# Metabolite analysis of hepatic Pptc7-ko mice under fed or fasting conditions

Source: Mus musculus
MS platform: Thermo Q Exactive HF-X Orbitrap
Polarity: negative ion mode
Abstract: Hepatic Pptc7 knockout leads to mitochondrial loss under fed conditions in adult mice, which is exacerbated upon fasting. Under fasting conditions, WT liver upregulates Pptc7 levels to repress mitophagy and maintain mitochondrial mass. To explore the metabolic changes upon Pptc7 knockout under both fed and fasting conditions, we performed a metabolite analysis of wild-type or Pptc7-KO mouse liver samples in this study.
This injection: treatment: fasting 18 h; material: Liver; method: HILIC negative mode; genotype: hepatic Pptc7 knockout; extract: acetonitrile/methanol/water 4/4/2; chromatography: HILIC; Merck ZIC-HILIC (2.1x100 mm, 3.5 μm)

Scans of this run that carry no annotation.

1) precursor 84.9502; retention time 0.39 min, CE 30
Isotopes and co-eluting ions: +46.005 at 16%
57.992 : 1
68.955 : 3
84.950 : 100

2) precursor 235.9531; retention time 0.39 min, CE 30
59.013 : 13
61.987 : 100
217.909 : 12

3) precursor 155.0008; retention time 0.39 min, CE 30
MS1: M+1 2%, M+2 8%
59.013 : 100

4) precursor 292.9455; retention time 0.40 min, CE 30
232.924 : 19
274.881 : 100

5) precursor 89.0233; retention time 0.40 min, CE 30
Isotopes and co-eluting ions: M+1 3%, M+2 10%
60.992 : 1
71.013 : 2
87.008 : 2
89.023 : 100

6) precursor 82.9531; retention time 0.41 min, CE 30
66.958 : 4
82.953 : 100

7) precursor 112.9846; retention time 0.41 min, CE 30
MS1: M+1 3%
68.995 : 100
112.985 : 8

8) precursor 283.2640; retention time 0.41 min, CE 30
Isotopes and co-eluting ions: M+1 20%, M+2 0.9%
283.110 : 2
283.264 : 100

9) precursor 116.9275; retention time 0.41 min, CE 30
99.925 : 10
116.928 : 100

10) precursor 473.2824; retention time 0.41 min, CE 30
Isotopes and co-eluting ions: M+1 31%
473.282 : 100

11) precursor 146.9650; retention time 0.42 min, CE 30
61.987 : 100

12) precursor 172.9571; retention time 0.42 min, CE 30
154.947 : 100
172.957 : 14

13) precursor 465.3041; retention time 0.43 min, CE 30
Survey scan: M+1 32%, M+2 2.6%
96.959 : 24
465.304 : 100

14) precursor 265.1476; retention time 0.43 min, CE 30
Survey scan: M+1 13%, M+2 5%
96.959 : 16
265.148 : 100

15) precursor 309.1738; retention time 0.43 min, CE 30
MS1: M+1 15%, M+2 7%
96.959 : 6
309.174 : 100

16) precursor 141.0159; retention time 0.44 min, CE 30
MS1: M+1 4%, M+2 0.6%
59.013 : 100

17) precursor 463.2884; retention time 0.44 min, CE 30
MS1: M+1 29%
96.959 : 91
463.289 : 100

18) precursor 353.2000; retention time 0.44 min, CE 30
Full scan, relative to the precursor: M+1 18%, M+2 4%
96.959 : 4
353.200 : 100

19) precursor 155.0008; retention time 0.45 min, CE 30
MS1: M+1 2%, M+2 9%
59.013 : 100

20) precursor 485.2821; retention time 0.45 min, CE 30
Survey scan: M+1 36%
79.956 : 1
124.006 : 13
125.010 : 1
485.282 : 100

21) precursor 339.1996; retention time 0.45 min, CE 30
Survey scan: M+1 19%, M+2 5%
183.010 : 1
339.200 : 100

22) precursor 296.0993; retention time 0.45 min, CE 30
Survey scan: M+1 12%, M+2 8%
126.128 : 14
172.133 : 100

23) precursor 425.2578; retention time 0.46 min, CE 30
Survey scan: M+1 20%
96.959 : 4
340.203 : 2
425.258 : 100

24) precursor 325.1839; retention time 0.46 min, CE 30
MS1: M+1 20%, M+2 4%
183.010 : 1
325.184 : 100

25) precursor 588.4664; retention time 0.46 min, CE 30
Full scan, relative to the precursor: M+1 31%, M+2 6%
336.221 : 9
350.237 : 5
588.467 : 100

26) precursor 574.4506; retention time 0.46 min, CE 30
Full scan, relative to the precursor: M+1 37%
336.221 : 3
350.237 : 2
574.451 : 100

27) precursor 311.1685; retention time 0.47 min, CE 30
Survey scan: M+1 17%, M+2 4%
183.011 : 1
274.881 : 2
292.892 : 1
311.169 : 100

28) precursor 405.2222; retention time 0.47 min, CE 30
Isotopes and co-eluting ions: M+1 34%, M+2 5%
299.145 : 1
390.199 : 5
405.222 : 100

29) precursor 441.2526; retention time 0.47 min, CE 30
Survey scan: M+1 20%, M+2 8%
96.959 : 4
441.253 : 100

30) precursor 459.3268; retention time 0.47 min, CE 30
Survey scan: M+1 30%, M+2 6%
124.006 : 4
394.848 : 1
459.327 : 100

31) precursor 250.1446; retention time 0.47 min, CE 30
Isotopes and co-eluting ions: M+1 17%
206.163 : 11
250.144 : 100

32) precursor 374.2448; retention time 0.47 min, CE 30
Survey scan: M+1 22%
374.245 : 100

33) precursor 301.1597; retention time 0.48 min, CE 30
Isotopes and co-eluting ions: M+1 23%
286.136 : 3
301.159 : 100

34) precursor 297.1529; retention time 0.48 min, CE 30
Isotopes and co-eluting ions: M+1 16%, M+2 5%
183.010 : 1
188.111 : 1
189.114 : 3
281.016 : 1
297.153 : 100

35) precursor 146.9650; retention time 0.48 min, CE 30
61.987 : 100

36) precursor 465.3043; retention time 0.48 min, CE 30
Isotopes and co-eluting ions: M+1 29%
96.959 : 18
465.304 : 100

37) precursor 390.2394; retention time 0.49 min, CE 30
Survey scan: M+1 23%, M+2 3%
372.229 : 1
390.240 : 100

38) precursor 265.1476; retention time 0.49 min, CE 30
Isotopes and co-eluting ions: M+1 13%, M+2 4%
96.959 : 17
265.148 : 100

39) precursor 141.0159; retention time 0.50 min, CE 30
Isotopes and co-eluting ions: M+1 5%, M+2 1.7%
59.013 : 100
141.020 : 25

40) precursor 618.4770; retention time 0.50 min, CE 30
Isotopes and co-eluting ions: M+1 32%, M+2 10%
235.206 : 1
321.316 : 1
350.237 : 13
362.343 : 1
364.253 : 1
364.359 : 2
366.232 : 1
392.248 : 3
618.477 : 100
